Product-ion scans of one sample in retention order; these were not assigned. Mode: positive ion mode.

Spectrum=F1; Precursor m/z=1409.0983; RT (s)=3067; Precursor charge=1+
685.6732|2
703.0781|3
703.7137|58
704.7076|28
706.6479|74
707.6454|31
717.6828|3
718.8008|2
720.6466|9
721.6641|4
809.7314|2
830.6379|1
886.7811|2
887.8158|1
889.7124|100
890.6948|48
1351.2136|1

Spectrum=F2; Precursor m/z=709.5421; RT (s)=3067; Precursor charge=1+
124.9995|4
184.0729|100
185.0765|36
186.0773|28
187.0805|4

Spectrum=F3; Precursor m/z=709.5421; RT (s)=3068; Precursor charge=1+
184.0179|100
184.9993|38
186.0071|22
186.9865|2

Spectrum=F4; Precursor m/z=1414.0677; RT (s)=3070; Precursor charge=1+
706.8293|100
707.5843|80
708.4510|21
720.6672|12
721.6262|14
722.5895|3
792.6638|1
889.6368|4
890.6570|6
891.6534|2
1354.0294|3
1355.0217|2

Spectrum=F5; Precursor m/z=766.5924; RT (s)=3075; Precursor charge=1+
91.0532|2
93.0692|2
95.0849|7
107.0847|2
109.1008|4
121.1004|3
123.1165|2
124.9994|5
135.1169|2
146.9814|54
184.0728|100
185.0766|7
186.0778|2
294.3150|3
327.1539|2
561.4862|12
583.4715|10
668.4601|10

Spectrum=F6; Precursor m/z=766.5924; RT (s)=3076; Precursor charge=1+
183.9566|7
304.1791|2
375.2048|5
392.2833|5
554.5317|2
581.6243|2
583.5615|18
584.5197|2
597.5104|2
623.4984|2
624.5573|3
625.5343|28
668.5473|18
707.4906|100
708.5460|70
728.5630|2
748.5839|6
749.5735|3

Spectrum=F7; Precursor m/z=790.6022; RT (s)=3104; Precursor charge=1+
183.9969|29
184.9922|1
591.5940|1
603.6287|10
604.7448|14
605.6465|100
649.5917|56
692.5497|12
732.6196|93
771.8179|1
772.7250|4

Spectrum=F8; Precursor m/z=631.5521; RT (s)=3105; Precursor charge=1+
145.0448|11
163.1013|19
164.0871|10
175.0946|11
189.1163|10
203.1499|11
267.2938|19
268.2696|18
271.2733|12
272.2683|17
289.2636|25
290.2906|26
328.3256|10
342.3813|12
345.3340|67
346.3231|100
347.3341|18
556.6477|20

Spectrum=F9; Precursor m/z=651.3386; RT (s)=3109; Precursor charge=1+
151.1174|1
165.0472|2
179.1492|1
181.0892|2
195.1821|2
207.1725|1
211.1089|1
277.2696|13
295.2399|100
295.9825|1
321.9913|58
341.4026|5
595.3518|2
632.4252|6
633.7065|29
634.3513|87

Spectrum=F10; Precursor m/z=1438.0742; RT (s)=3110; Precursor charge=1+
704.7164|1
706.6459|92
707.6418|3
720.6801|14
732.6599|100
733.6268|5
746.6891|15
791.8552|1
817.7963|1
889.7139|6
915.7078|6
916.8228|2
1379.1263|5

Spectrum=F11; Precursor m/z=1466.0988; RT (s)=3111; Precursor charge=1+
732.7668|54
733.6741|100
734.5527|54
735.5415|5
746.6587|7
747.6604|13
748.6351|8
915.7185|2
916.6865|5
917.6550|4
1407.0778|5

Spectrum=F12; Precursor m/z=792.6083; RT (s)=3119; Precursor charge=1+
91.0357|1
111.1334|1
125.0000|3
146.9814|14
184.0727|100
185.0766|9
186.0767|3
370.8270|1
385.8020|1
449.7384|1
559.6860|1
571.4832|1
587.5012|7
607.5490|2
609.4825|15
651.5283|4
694.4607|2
733.4774|3

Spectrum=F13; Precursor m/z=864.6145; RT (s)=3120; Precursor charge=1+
522.9277|2
540.6398|23
653.6442|59
679.6068|64
702.6511|2
723.7570|2
733.7962|4
763.6069|5
767.0264|3
804.5796|5
805.7449|4
806.6642|100
807.2913|3
829.7112|2
832.4756|2
835.0692|2
846.8559|11
847.7168|6

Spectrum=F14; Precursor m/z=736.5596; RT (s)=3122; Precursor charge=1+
124.9989|6
127.0040|2
184.0726|100
185.0763|44
186.0771|45
187.0805|10
188.0806|2
229.9802|1
237.0701|1
402.7952|1
465.0501|1
465.4345|1
551.3981|1
599.3438|1
688.9742|1
690.7938|1
704.6708|1

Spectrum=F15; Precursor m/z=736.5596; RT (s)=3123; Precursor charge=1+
183.9682|100
184.9670|46
185.9540|53
186.9804|15
188.0820|3
595.5854|2
676.9913|2
677.5930|6
718.4939|2

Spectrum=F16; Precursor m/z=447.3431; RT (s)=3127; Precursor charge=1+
83.0268|2
85.0385|29
99.0150|24
141.0217|85
148.9130|9
166.9769|2
287.2115|1
289.1335|100
307.1528|41
429.3780|4
430.3736|1
431.1108|5

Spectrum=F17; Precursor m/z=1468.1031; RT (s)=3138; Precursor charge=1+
732.6498|67
733.6700|80
734.6515|100
735.6373|77
736.6683|70
746.6765|11
747.6875|9
748.6816|14
749.6643|12
750.7769|9
915.7256|7
916.7910|4
917.7448|6
918.8361|6
919.8071|7
1116.1129|9
1207.4691|3
1409.1285|10

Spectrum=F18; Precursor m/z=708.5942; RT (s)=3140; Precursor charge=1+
124.9995|3
184.0728|100
185.0765|35
186.0772|24
187.0806|2

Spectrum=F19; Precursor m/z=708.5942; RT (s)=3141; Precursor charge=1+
183.9833|100
184.9837|36
186.0154|20
187.0043|3
689.6990|2
690.7244|4

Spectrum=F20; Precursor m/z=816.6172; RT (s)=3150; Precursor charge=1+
184.0112|23
185.1341|2
476.3942|3
605.6866|2
628.7187|2
629.6309|18
630.6690|22
631.6702|100
633.6197|11
675.8096|2
718.6034|31
719.3566|2
757.5767|60
758.6740|29
773.7320|2
784.8043|1
798.6615|6
799.7826|8

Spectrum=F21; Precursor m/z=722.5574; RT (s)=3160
124.9996|1
146.9816|5
184.0730|100
185.0765|21
186.0773|6
359.2575|6
361.2731|2
364.2606|2
575.5022|1
576.5058|2
597.4844|2
598.4874|3
722.5532|43

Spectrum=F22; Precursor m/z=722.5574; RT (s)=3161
184.0095|100
184.9989|23
186.0588|5
266.3252|1
359.2756|15
361.2689|4
362.2474|14
364.2769|51
575.6913|1
576.6857|2
597.5649|37
598.5605|34
704.5884|11
705.5871|1

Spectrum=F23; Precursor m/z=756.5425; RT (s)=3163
184.0060|20
551.6134|1
571.5841|2
572.5757|11
573.5580|15
695.6066|5
696.6206|62
697.5541|100
698.1646|2

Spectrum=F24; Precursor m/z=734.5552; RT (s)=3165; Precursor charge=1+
183.9746|100
184.9709|26
185.9843|10

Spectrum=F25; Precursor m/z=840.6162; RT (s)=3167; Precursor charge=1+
627.6949|1
629.7924|5
641.7831|2
653.6765|13
654.7485|16
655.6859|100
742.7829|2
780.6396|2
781.6129|3
782.7034|59
808.7176|3
822.7195|3
823.6617|1

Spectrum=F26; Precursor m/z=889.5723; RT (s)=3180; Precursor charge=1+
95.0849|4
97.1006|2
109.1009|4
121.1009|2
123.1167|2
135.1167|2
184.0739|1
185.0419|1
203.0523|6
204.0544|2
265.0074|6
266.0132|2
283.0180|100
284.0215|31
285.0225|19
605.5446|2
606.5494|3
607.5565|10

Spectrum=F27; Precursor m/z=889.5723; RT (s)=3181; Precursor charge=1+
265.0132|3
282.9687|100
283.9460|34
284.9703|21
341.2739|3
583.4195|3
605.5204|12
606.5910|14
607.5770|34
608.1810|3
627.5827|9
628.6812|18
629.5823|71
647.6099|9
758.6392|5
829.5518|2
830.6400|3
871.7291|4

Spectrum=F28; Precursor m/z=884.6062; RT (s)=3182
184.0297|11
309.9756|14
476.4695|7
478.4641|12
502.5391|40
503.4969|16
504.4818|10
505.4943|5
575.5999|5
602.3514|9
605.5948|6
627.3947|9
628.4382|35
629.4329|6
824.0101|6
824.7093|100
825.6538|14
866.9031|15

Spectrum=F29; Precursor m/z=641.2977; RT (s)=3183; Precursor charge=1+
136.9550|2
153.1533|1
249.2472|5
267.1737|71
339.9721|34
621.4156|1
622.3097|3
624.1046|100
624.8053|2

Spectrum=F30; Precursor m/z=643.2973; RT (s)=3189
167.1918|1
249.2139|4
267.2070|45
268.2407|15
269.2447|18
339.9993|8
340.9968|7
342.0079|16
359.3603|2
622.9604|1
623.8615|3
624.7377|5
626.1695|100
626.8866|2

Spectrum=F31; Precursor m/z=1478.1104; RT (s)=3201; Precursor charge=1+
720.6851|89
721.6881|82
734.7052|14
735.7750|12
746.7248|2
758.7210|92
759.7052|100
760.3168|2
772.7223|15
773.7039|15
806.7729|1
843.8400|2
844.8866|2
903.7052|5
904.7281|5
941.7808|5
942.8030|6
1420.1783|10

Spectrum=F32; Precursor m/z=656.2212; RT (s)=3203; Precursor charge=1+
237.0938|13
238.0753|8
311.1369|2
312.1335|2
371.1917|1
372.2252|2
446.1850|2
607.4776|13
608.2465|100

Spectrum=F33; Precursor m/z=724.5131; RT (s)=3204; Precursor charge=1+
184.0764|7
184.9559|3
185.9679|3
266.3138|3
267.2655|3
285.2883|1
359.2730|22
360.2592|34
361.2626|19
364.2513|83
365.2459|100
366.2468|47
583.6190|1
599.5574|4
600.4973|2
704.9250|2
705.5841|19
706.5406|33

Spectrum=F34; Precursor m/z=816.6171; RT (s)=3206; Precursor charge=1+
97.1014|4
105.9184|2
127.9777|2
146.9800|5
163.9203|2
184.0726|100
354.8857|2
363.9711|2
404.3451|2
478.2697|2
605.5491|33
631.5578|8
633.5078|6
707.4516|2
718.4784|12
757.4962|6
810.4475|2

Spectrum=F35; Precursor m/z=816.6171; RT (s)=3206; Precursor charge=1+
183.9530|7
605.5756|100
617.5775|5
629.6194|11
630.6594|10
631.5861|69
632.2174|3
633.5176|3
674.5403|1
675.5462|5
688.7493|2
718.5436|15
756.5725|3
757.5156|28
758.5961|35
772.7050|1
798.6924|3
799.7184|3

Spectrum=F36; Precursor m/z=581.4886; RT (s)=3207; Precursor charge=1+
135.0576|4
159.0272|4
185.0554|7
199.0600|6
201.0925|5
211.0858|4
239.1402|4
265.1861|5
267.1712|13
277.1954|5
279.2334|100
283.1607|9
489.4778|9
507.4532|5
523.5158|4
545.6497|4
563.5201|31
564.5440|5

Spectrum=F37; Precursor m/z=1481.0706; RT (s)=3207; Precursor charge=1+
720.6695|32
721.6583|79
722.7172|90
723.6866|27
734.7433|10
735.6102|19
758.6636|47
759.6371|93
760.6256|100
761.7073|49
773.9017|13
774.6147|22
775.8386|12
1136.2339|14
1226.0870|16
1226.9435|30
1422.2028|10
1449.1792|10

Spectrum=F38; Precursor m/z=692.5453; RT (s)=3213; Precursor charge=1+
183.9800|100
184.9715|23
185.9626|6
450.2733|3
451.3171|5
452.3291|2
480.4480|1
481.4481|2

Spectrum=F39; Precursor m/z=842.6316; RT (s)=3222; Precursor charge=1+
183.9819|43
341.3714|3
342.2223|2
629.6762|1
631.7717|5
643.6295|2
655.6401|12
656.5958|14
657.6208|100
659.5853|3
701.9396|2
744.4092|1
782.5828|3
783.7282|8
784.6284|42
810.6707|2
824.6683|4
825.7574|1

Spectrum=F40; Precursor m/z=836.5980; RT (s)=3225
183.9715|50
185.0049|13
186.0452|3
208.0107|1
341.3706|1
651.6082|100
738.7646|2
749.6125|3

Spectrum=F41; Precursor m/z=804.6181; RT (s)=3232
184.0116|10
603.6505|1
605.6284|100
619.7558|4
621.5433|11
649.6467|5
663.7059|2
744.6451|7
745.5919|73
746.6678|94
761.5513|2
786.8746|2

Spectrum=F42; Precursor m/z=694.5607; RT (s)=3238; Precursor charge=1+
124.9994|2
184.0727|100
185.0763|26
186.0770|10

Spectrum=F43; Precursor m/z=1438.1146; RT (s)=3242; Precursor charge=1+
690.5681|4
691.7007|7
692.5804|100
693.6254|1
706.5430|13
746.5759|80
747.5712|6
748.5507|2
760.6072|17
777.6418|1
831.6936|1
875.6741|4
929.5856|12
1379.0173|5
1438.0969|1

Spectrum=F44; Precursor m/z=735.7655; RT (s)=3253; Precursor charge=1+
124.9997|3
184.0728|100
185.0763|19
186.0768|4
368.3877|21

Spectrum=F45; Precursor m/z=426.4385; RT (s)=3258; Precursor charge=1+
170.1444|22
171.1495|5
198.2406|9
241.1885|6
254.2072|6
259.2352|11
268.2646|6
269.2780|8
283.3009|6
285.2451|7
296.3611|21
297.2849|6
338.4032|7
352.4007|10
353.3914|47
366.3368|6
408.4188|100
409.3911|28

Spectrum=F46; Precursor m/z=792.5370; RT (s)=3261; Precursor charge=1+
183.9909|20
184.9930|1
605.6447|2
606.6474|5
607.6536|15
651.5933|100

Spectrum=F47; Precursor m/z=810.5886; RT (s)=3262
184.0080|100
184.9897|16
185.9834|2
525.4478|1
625.6046|1
626.5794|2
749.6386|2
750.6001|10
751.5894|5

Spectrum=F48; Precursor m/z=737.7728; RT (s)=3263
350.2563|13
351.2919|9
361.2964|8
362.3235|12
368.4427|51
369.4431|100
370.4441|53
376.3149|45
377.3114|39
378.3088|8
379.3206|6
387.3202|5
388.3433|6
613.6324|3
639.5483|9
679.5726|69
695.5756|5
719.6267|16

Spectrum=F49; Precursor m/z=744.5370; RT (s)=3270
183.9886|13
184.9939|2
601.6142|9
602.6757|16
603.5598|100
684.5095|2
685.4877|1
701.5660|1

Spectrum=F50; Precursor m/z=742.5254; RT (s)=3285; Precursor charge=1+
184.0461|24
476.4204|1
601.6266|100
602.2875|2
681.6277|3
682.6068|26
683.5810|11

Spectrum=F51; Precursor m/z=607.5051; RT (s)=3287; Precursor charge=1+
135.0257|3
185.1252|3
261.2892|5
265.2437|9
266.2200|6
267.2647|6
277.3249|4
279.2757|100
291.2337|3
293.2682|3
309.2130|5
311.2355|3
322.3755|3
495.4177|4
532.5995|3
551.3785|35
571.5889|3
589.6024|13

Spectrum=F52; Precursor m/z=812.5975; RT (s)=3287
184.0215|100
184.9886|22
186.0135|7
207.9636|12
393.2935|3
522.4713|1
523.5040|2
528.4064|1
529.3918|1
530.4767|1
605.6158|9
627.6083|82
671.6340|1
689.4592|6
714.6995|6
725.5659|10
753.5765|7

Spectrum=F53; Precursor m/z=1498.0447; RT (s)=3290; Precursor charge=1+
364.2602|8
706.6204|8
731.7076|35
732.6358|100
746.9137|8
748.6666|23
749.6458|23
750.6735|16
764.6868|9
766.7570|86
767.6753|68
780.7404|37
782.6632|9
792.7767|17
794.7174|9
949.7589|42
950.7957|72
972.8121|19

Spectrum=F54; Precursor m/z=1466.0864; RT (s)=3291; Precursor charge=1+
692.7466|13
718.6313|53
719.6765|82
720.6793|42
731.6555|26
732.6425|84
733.8790|8
734.6936|100
735.7122|30
746.5247|49
747.7144|57
748.6281|52
761.7577|11
773.7785|8
917.5699|53
918.7719|39
1211.9749|9
1407.1901|14

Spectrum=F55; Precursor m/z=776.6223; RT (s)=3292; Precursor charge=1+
95.0853|1
104.1068|2
120.9658|1
124.9995|6
184.0727|100
185.0764|17
186.0773|14
187.0801|2

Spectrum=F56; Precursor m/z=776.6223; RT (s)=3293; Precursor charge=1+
183.9437|18
184.9651|4
185.9376|4
386.2874|4
387.2852|4
390.2440|11
391.2627|13
392.2745|7
522.3749|4
577.5621|75
591.5400|100
607.5312|12
635.5841|13
717.5710|3
718.5820|5
733.4766|4
758.6228|7
776.6245|4

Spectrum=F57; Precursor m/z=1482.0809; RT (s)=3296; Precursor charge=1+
716.6315|70
730.8943|14
734.7067|44
735.7155|87
736.6733|46
740.6003|11
746.5671|61
747.7349|100
748.7306|71
749.7709|23
761.6475|18
762.8018|11
766.7485|78
780.6868|21
792.8010|11
949.6949|15
1423.2147|14
1450.3295|12

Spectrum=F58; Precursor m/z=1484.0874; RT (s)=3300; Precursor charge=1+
692.6804|4
716.7073|3
718.6279|100
732.7108|13
740.7851|3
742.6436|42
756.7319|6
766.6408|80
767.5955|3
768.6771|11
780.6578|16
792.7051|4
901.6749|5
925.7200|4
949.7455|9
1117.1458|4
1125.2289|5
1425.1420|7

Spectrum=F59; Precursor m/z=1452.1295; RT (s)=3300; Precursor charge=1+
716.6880|3
717.8587|5
718.6842|100
719.6173|7
732.7103|12
734.6248|68
735.6259|7
748.6515|15
749.6714|2
803.8098|1
858.5946|1
901.5857|3
917.7227|9
1393.1936|5

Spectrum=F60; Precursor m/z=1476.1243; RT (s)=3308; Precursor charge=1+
716.6465|11
717.6291|10
733.9796|3
734.6157|84
735.6049|87
742.6097|100
743.5896|92
748.6415|14
749.7028|13
756.6653|14
757.6258|14
760.6198|11
761.5947|11
917.6226|8
918.6483|7
925.5906|4
926.6655|8
1418.0240|15

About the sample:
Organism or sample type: Homo sapiens
Instrument: LTQ Orbitrap Velos
Run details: treatment: MERS-CoV delta35 mutant infection; time: 0 hours; method: lipidomics, positive mode; material: Calu-3 2B4 cells
Study: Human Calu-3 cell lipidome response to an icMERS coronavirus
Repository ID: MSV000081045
